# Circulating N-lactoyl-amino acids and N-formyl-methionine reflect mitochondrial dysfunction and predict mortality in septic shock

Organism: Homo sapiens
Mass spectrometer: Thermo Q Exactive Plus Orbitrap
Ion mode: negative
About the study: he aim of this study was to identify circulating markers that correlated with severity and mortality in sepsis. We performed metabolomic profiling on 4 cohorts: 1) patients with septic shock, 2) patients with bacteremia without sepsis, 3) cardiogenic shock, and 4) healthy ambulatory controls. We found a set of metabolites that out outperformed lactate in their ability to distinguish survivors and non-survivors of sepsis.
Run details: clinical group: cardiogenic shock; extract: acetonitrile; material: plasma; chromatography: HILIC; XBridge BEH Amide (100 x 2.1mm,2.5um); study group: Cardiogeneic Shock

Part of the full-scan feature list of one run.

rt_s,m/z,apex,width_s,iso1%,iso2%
254,290.068,3.4e5,6,-,-
254,221.006,3.4e5,8,-,-
254,210.932,3.3e5,5,-,-
254,99.009,3.1e5,6,-,-
254,190.072,2.9e5,5,-,-
254,287.058,2.7e5,6,-,-
254,154.062,2.6e5,6,-,-
254,194.046,2.5e5,5,-,-
254,174.017,2.3e5,6,-,-
254,100.946,2.2e5,11,-,-
254,696.304,1.9e5,8,37,-
254,250.982,1.8e5,6,-,-
254,293.014,1.6e5,5,-,-
254,285.146,1.5e5,15,-,-
254,223.097,1.4e5,6,-,-
254,171.078,1.3e5,7,-,-
254,313.057,1.1e5,6,-,-
254,207.054,1.1e5,8,-,-
254,208.845,1.1e5,11,-,-
254,153.869,1.0e5,12,-,-
254,209.934,9.3e4,5,-,-
254,328.757,7.4e4,7,-,-
254,155.866,7.1e4,10,-,-
254,309.100,7.0e4,6,-,-
254,326.760,6.7e4,8,-,-
254,312.908,6.0e4,5,-,-
254,286.772,5.2e4,5,-,-
254,259.816,5.1e4,14,-,-
254,187.019,5.0e4,10,-,-
254,653.283,3.8e4,6,-,-
255,212.091,4.0e5,7,-,-
255,186.077,2.3e5,7,-,-
255,203.072,2.2e5,14,-,-
255,200.061,2.0e5,9,-,-
255,270.798,1.9e5,14,-,-
255,229.048,1.8e5,7,-,-
255,549.307,1.2e5,8,-,-
255,146.966,1.2e5,14,-,-
255,121.944,1.1e5,26,-,-
255,284.775,6.1e4,7,-,-
255,185.043,5.6e4,6,-,-
256,158.082,2.9e5,8,-,-
256,182.049,1.3e5,5,-,-
256,172.958,1.2e5,23,-,-
256,284.268,3.7e4,30,-,-
257,541.266,4.9e5,6,29,-
257,91.051,3.3e5,7,-,-
257,233.078,2.5e5,6,-,-
257,143.046,1.8e5,7,-,-
257,296.074,1.0e5,5,-,-
257,231.068,1.0e5,12,-,-
257,188.010,9.7e4,5,-,-
257,122.025,8.9e4,16,-,-
257,317.039,6.6e4,6,-,-
257,99.958,6.3e4,8,-,-
257,304.122,5.9e4,5,-,-
257,119.045,5.3e4,13,-,-
257,328.040,4.9e4,7,-,-
258,306.058,3.2e5,6,-,-
258,253.108,1.9e5,6,-,-
258,279.039,1.5e5,6,-,-
258,329.021,1.4e5,6,-,-
258,379.034,1.3e5,5,-,-
258,291.089,9.9e4,5,-,-
258,358.980,9.8e4,6,-,-
258,183.006,9.6e4,7,-,-
258,394.956,6.1e4,6,-,-
258,396.953,5.7e4,5,-,-
258,183.041,5.2e4,8,-,-
258,294.113,4.4e4,5,-,-
260,301.021,5.4e5,7,8,-
260,327.024,3.7e5,7,-,-
260,487.132,2.7e5,6,19,-
260,265.044,1.6e5,7,-,-
260,244.060,1.2e5,7,-,-
260,118.918,1.1e5,15,-,-
260,325.066,7.3e4,7,-,-
260,509.114,6.8e4,5,-,-
261,240.975,7.1e5,11,6,36
261,139.026,5.1e5,10,-,-
261,427.085,4.9e5,6,16,-
261,184.013,3.6e5,9,-,-
261,96.021,3.3e5,11,-,-
261,97.005,3.0e5,10,-,-
261,298.933,2.6e5,10,-,-
261,384.080,2.2e5,6,-,-
261,567.318,1.9e5,12,-,-
261,446.980,1.7e5,9,-,-
261,449.068,1.7e5,6,-,-
261,300.930,1.6e5,11,-,-
261,269.036,1.4e5,6,-,-
261,358.889,1.2e5,10,-,-
261,200.104,1.1e5,9,-,-
261,356.892,1.1e5,11,-,-
261,233.059,1.0e5,6,-,-
261,271.033,8.5e4,5,-,-
261,102.064,7.8e4,40,-,-
261,504.939,7.4e4,6,-,-
261,595.027,6.5e4,5,-,-
261,448.977,5.5e4,5,-,-
261,324.034,5.1e4,5,-,-
261,416.848,4.8e4,9,-,-
261,242.936,4.7e4,7,-,-
261,404.995,4.4e4,6,-,-
261,506.935,4.1e4,5,-,-
261,227.044,3.9e4,6,-,-
261,322.978,3.8e4,9,-,-
261,256.949,3.3e4,9,-,-
262,312.109,4.8e5,6,-,-
262,389.022,4.8e5,7,13,-
262,254.080,3.7e5,5,-,-
262,367.039,2.2e5,7,-,-
262,244.083,1.6e5,6,-,-
262,527.213,1.4e5,9,22,-
262,256.077,1.3e5,5,-,-
262,122.000,4.7e4,12,-,-
262,227.129,4.5e4,23,-,-
262,314.907,4.0e4,9,-,-
263,217.053,7.0e5,10,6,-
263,220.063,6.9e5,10,-,-
263,146.046,5.8e5,6,-,-
263,613.359,3.5e5,7,38,-
263,219.066,1.7e5,7,-,-
263,267.994,9.8e4,10,-,-
263,281.034,9.6e4,6,-,-
263,300.952,7.6e4,9,-,-
263,204.998,7.0e4,10,-,-
263,265.019,5.3e4,10,-,-
263,363.105,5.2e4,7,-,-
263,157.062,4.3e4,34,-,-
263,415.198,3.8e4,6,-,-
265,244.094,4.7e5,7,-,-
265,176.994,3.9e5,7,-,-
265,144.030,3.1e5,7,-,-
265,246.067,2.6e5,6,-,-
265,154.062,2.4e5,9,-,-
265,72.993,2.1e5,10,-,-
265,252.065,1.8e5,7,-,-
265,261.029,1.5e5,5,-,-
265,225.113,1.5e5,6,-,-
265,325.040,1.4e5,6,-,-
265,223.009,1.3e5,7,-,-
265,147.066,1.2e5,18,-,-
265,356.099,1.2e5,6,-,-
265,178.991,1.0e5,7,-,-
265,318.997,9.7e4,7,-,-
265,303.072,7.1e4,6,-,-
265,320.162,6.3e4,7,-,-
265,254.062,5.0e4,7,-,-
265,265.056,4.9e4,6,-,-
265,222.012,4.8e4,10,-,-
265,197.969,3.4e4,6,-,-
266,158.082,2.3e5,7,-,-
266,219.078,1.7e5,7,-,-
266,138.023,9.2e4,5,-,-
266,170.080,8.6e4,6,-,-
266,156.067,7.5e4,7,-,-
266,289.070,6.5e4,7,-,-
266,495.224,3.7e4,6,-,-
266,300.986,3.6e4,5,-,-
267,212.091,3.2e5,7,-,-
267,194.906,3.0e5,18,-,-
267,195.064,2.2e5,5,-,-
267,233.026,1.8e5,5,-,-
267,131.084,1.5e5,7,-,-
267,210.932,1.4e5,7,-,-
267,172.062,1.3e5,7,-,-
267,118.992,1.3e5,10,-,-
267,174.077,9.5e4,9,-,-
267,188.046,9.1e4,7,-,-
267,223.020,8.2e4,17,-,-
267,119.077,8.0e4,12,-,-
267,309.086,6.9e4,6,-,-
267,152.058,6.6e4,5,-,-
267,121.944,6.5e4,12,-,-
267,220.029,6.4e4,7,-,-
267,335.161,5.5e4,5,-,-
267,267.124,5.5e4,5,-,-
267,317.151,5.4e4,5,-,-
267,223.098,5.3e4,5,-,-
267,195.906,4.2e4,19,-,-
267,132.946,4.1e4,31,-,-
267,288.091,4.0e4,5,-,-
267,114.031,3.8e4,17,-,-
267,236.953,3.4e4,11,-,-
268,119.947,1.9e5,12,-,-
268,146.966,1.4e5,11,-,-
268,336.061,8.1e4,7,-,-
268,300.084,7.1e4,5,-,-
268,156.965,5.5e4,19,-,-
268,212.024,5.4e4,5,-,-
268,198.976,5.1e4,13,-,-
268,222.937,5.1e4,15,-,-
268,205.072,4.6e4,5,-,-
268,140.913,4.1e4,9,-,-
268,335.650,3.8e4,6,-,-
269,152.996,2.9e5,5,-,-
269,218.020,2.2e5,6,-,-
269,76.959,4.4e4,28,-,-
269,204.971,3.8e4,12,-,-
269,171.020,3.4e4,35,-,-
271,116.973,4.0e5,16,-,-
271,160.842,2.7e5,5,-,-
271,124.002,2.1e5,44,-,-
271,211.083,1.8e5,6,-,-
271,118.970,1.2e5,17,-,-
271,74.962,1.1e5,22,-,-
271,381.152,9.1e4,5,-,-
271,189.067,5.8e4,7,-,-
271,117.929,4.8e4,21,-,-
271,194.067,4.2e4,7,-,-
271,264.086,4.1e4,6,-,-
271,322.177,3.4e4,5,-,-
272,283.079,4.1e5,9,8,-
272,282.006,3.5e5,10,13,-
272,311.116,2.4e5,5,-,-
272,233.057,1.2e5,11,-,-
272,252.089,1.2e5,6,-,-
272,249.079,1.2e5,6,-,-
272,137.036,1.1e5,9,-,-
272,300.112,8.2e4,8,-,-
272,304.044,8.2e4,10,-,-
272,255.035,7.6e4,11,-,-
272,309.100,7.6e4,7,-,-
272,220.083,7.0e4,13,-,-
272,201.054,6.3e4,9,-,-
272,293.105,6.2e4,5,-,-
272,250.987,6.0e4,6,-,-
272,215.002,5.0e4,6,-,-
272,100.077,4.2e4,5,-,-
272,297.979,4.0e4,7,-,-
272,525.059,3.9e4,5,-,-
272,215.129,3.6e4,12,-,-
273,130.051,8.0e5,7,6,-
273,74.025,5.0e5,10,-,-
273,197.808,3.9e5,5,-,-
273,181.037,3.5e5,11,-,-
273,195.811,2.9e5,5,-,-
273,199.059,2.4e5,12,-,-
273,206.002,2.2e5,6,-,-
273,278.093,2.2e5,9,-,-
273,285.062,1.1e5,7,-,-
273,157.037,1.1e5,13,-,-
273,194.046,1.1e5,12,-,-
273,213.113,1.1e5,6,-,-
273,339.964,9.6e4,7,-,-
273,173.994,9.2e4,5,-,-
273,208.000,7.4e4,6,-,-
273,176.057,6.7e4,6,-,-
273,239.093,4.3e4,9,-,-
274,77.022,6.7e5,6,-,-
274,150.040,3.6e5,10,-,-
274,201.989,2.4e5,5,-,-
274,229.008,2.1e5,5,-,-
274,203.037,1.8e5,5,-,-
274,304.085,1.7e5,5,-,-
274,230.047,1.6e5,7,-,-
274,145.014,1.2e5,7,-,-
274,285.094,1.1e5,5,-,-
274,188.036,1.0e5,7,-,-
274,223.009,9.0e4,6,-,-
274,155.046,8.6e4,10,-,-
274,120.997,7.9e4,8,-,-
274,173.026,5.5e4,7,-,-
274,310.108,4.6e4,7,-,-
274,319.077,4.6e4,6,-,-
274,233.021,4.6e4,6,-,-
274,141.012,3.4e4,12,-,-
276,365.120,3.1e5,6,-,-
276,247.063,1.8e5,6,-,-
276,367.136,1.2e5,5,-,-
276,340.125,1.1e5,7,-,-
276,311.062,1.0e5,6,-,-
276,226.034,5.1e4,5,-,-
277,82.030,5.8e5,10,5,-
277,222.099,2.4e5,8,-,-
277,147.030,2.3e5,8,-,-
277,324.094,2.1e5,7,15,-
277,100.041,2.1e5,11,-,-
277,181.010,1.9e5,18,-,-
277,303.669,9.1e4,5,-,-
277,211.098,8.0e4,6,-,-
277,302.661,7.3e4,8,52,-
277,371.149,6.5e4,5,-,-
277,372.097,5.9e4,5,-,-
278,328.107,8.1e5,5,-,-
278,103.004,7.3e5,18,-,-
278,157.026,4.1e5,6,-,-
278,215.104,3.6e5,11,10,-
278,102.020,3.5e5,10,-,-
278,326.125,3.4e5,8,22,-
278,113.036,2.9e5,6,-,-
278,307.084,2.4e5,10,13,-
278,369.134,1.9e5,7,-,-
278,147.066,1.8e5,6,-,-
278,132.997,1.3e5,7,-,-
278,339.110,1.0e5,11,-,-
278,299.099,9.3e4,6,-,-
278,211.002,8.5e4,5,-,-
278,331.071,7.7e4,6,-,-
278,246.981,7.3e4,13,-,-
278,127.051,6.5e4,8,-,-
278,365.135,5.2e4,6,-,-
278,132.030,4.9e4,13,-,-
278,296.099,4.2e4,6,-,-
278,164.978,4.0e4,5,-,-
278,89.028,3.3e4,12,-,-
279,283.030,4.0e5,5,-,-
279,99.007,4.0e5,16,-,-
279,334.126,2.9e5,5,-,-
279,332.145,2.3e5,8,-,-
279,102.056,2.1e5,7,-,-
279,152.049,1.3e5,5,-,-
279,198.114,1.2e5,6,-,-
279,100.986,1.2e5,8,-,-
279,282.034,1.1e5,5,-,-
279,141.067,1.0e5,5,-,-
279,178.064,9.6e4,6,-,-
279,178.072,8.8e4,5,-,-
279,113.061,7.6e4,8,-,-
279,173.082,7.5e4,11,-,-
279,325.077,6.9e4,6,-,-
279,145.062,6.7e4,7,-,-
279,301.653,5.9e4,5,-,-
279,543.282,5.7e4,6,-,-
279,205.053,5.4e4,7,-,-
279,217.120,4.7e4,6,-,-
279,337.096,4.5e4,7,-,-
279,142.996,4.5e4,6,-,-
279,206.083,3.7e4,7,-,-
279,118.952,3.5e4,12,-,-
280,128.072,7.5e5,7,6,-
280,148.041,1.1e5,21,-,-
280,185.093,7.0e4,6,-,-
280,210.077,6.3e4,5,-,-
280,225.088,6.1e4,7,-,-
280,159.078,4.3e4,6,-,-
280,158.046,3.4e4,11,-,-
280,188.093,3.4e4,7,-,-
282,204.014,6.3e5,6,-,-
282,239.991,3.4e5,13,-,-
282,209.057,2.1e5,5,-,-
282,339.056,1.6e5,7,-,-
282,266.014,1.5e5,6,-,-
282,332.080,1.3e5,13,-,-
282,286.017,1.2e5,5,-,-
282,241.988,1.1e5,13,-,-
282,346.038,6.3e4,5,-,-
282,338.060,6.1e4,6,-,-
282,321.994,3.9e4,6,-,-
283,264.035,2.7e5,13,-,-
283,504.133,1.2e5,5,-,-
283,469.056,9.0e4,5,-,-
283,330.040,7.6e4,8,-,-
283,267.010,6.6e4,8,-,-
283,473.178,4.3e4,5,-,-
283,530.148,3.8e4,5,-,-
284,142.087,4.1e5,7,8,-
284,226.058,1.7e5,9,-,-
284,403.027,1.3e5,9,-,-
284,397.116,1.1e5,9,-,-
284,189.077,6.9e4,6,-,-
284,129.092,6.9e4,52,-,-
284,608.049,6.1e4,7,-,-
284,269.060,6.0e4,8,-,-
284,851.342,5.1e4,6,-,-
284,201.113,4.4e4,7,-,-
284,378.081,4.2e4,7,-,-
284,199.072,3.5e4,8,-,-
285,182.039,4.9e5,13,-,-
285,646.321,3.5e5,6,43,-
285,182.114,3.0e5,6,-,-
285,214.102,3.0e5,6,-,-
285,305.039,1.9e5,7,-,-
285,561.120,1.8e5,7,26,-
285,181.953,1.7e5,5,-,-
285,727.439,9.3e4,5,-,-
285,403.122,8.5e4,6,-,-
285,283.078,8.5e4,7,-,-
285,106.044,7.8e4,6,-,-
285,327.067,7.7e4,7,-,-
285,445.012,7.7e4,9,-,-
285,199.098,6.5e4,7,-,-
285,90.010,6.3e4,49,-,-
285,766.142,5.0e4,5,-,-
285,209.067,4.6e4,12,-,-
285,797.096,4.5e4,5,-,-
285,436.220,3.9e4,5,-,-
286,592.075,3.4e5,8,15,-
286,322.066,2.6e5,8,-,-
286,140.023,1.9e5,11,-,-
286,673.193,1.9e5,6,45,-
286,343.188,1.5e5,5,-,-
286,642.238,1.4e5,6,-,-
286,539.138,1.3e5,7,-,-
286,466.206,9.2e4,5,-,-
286,107.051,6.2e4,7,-,-
286,93.035,5.8e4,11,-,-
286,205.119,5.0e4,6,-,-
286,287.077,3.7e4,8,-,-
